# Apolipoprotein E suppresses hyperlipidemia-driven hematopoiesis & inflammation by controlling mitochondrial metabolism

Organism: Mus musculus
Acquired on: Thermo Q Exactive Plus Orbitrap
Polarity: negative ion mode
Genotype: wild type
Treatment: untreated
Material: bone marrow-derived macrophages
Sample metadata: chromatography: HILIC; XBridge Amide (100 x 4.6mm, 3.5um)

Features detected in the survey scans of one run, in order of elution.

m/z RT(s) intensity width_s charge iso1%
61.9883 967 1.6e6 14 - -
60.0172 971 3.8e6 50 - -
89.0248 978 6.2e6 29 - -
61.9883 978 1.6e6 10 - -
128.0356 978 1.4e6 12 - -
141.0172 983 1.9e7 14 - -
96.9697 987 2.3e6 12 - -
130.0876 988 2.3e6 12 - -
128.0356 988 1.5e6 10 - -
128.0355 995 1.5e6 7 - -
88.0408 997 1.6e6 16 - -
61.9883 1000 1.8e6 26 - -
128.0355 1000 1.5e6 17 - -
89.0248 1002 6.3e6 14 - -
96.9697 1002 2.5e6 47 - -
141.0172 1004 1.8e7 43 - -
60.0172 1007 3.7e6 50 - -
61.9883 1011 2.0e6 21 - -
88.0408 1012 1.5e6 19 - -
130.0876 1016 2.4e6 33 - -
130.0875 1031 2.3e6 12 - -
128.0356 1033 1.6e6 68 - -
88.0408 1033 1.5e6 12 - -
89.0248 1037 6.1e6 7 - -
89.0248 1045 6.6e6 16 - -
88.0408 1045 1.5e6 9 - -
173.0045 1052 2.0e6 111 - -
130.0876 1054 2.3e6 33 - -
141.0172 1065 1.6e7 40 - -
61.9883 1066 2.5e6 54 - -
96.9698 1066 2.5e6 24 - -
130.0875 1072 2.3e6 7 - -
89.0248 1073 7.0e6 21 - -
88.0408 1073 1.6e6 21 - -
61.9883 1086 2.3e6 9 - -
89.0248 1087 7.1e6 7 - -
96.9697 1087 2.5e6 7 - -
89.0248 1092 6.9e6 10 - -
88.0408 1094 1.4e6 14 - -
60.0171 1098 4.0e6 48 - -
96.9698 1098 2.8e6 14 - -
61.9883 1098 2.4e6 34 - -
89.0248 1101 7.6e6 12 - -
96.9698 1106 2.9e6 31 1 1
60.0172 1113 3.9e6 22 - -
128.0355 1115 1.4e6 21 - -
88.0408 1118 1.4e6 31 - -
130.0876 1123 2.5e6 62 - -
94.9807 1134 1.2e6 10 - -
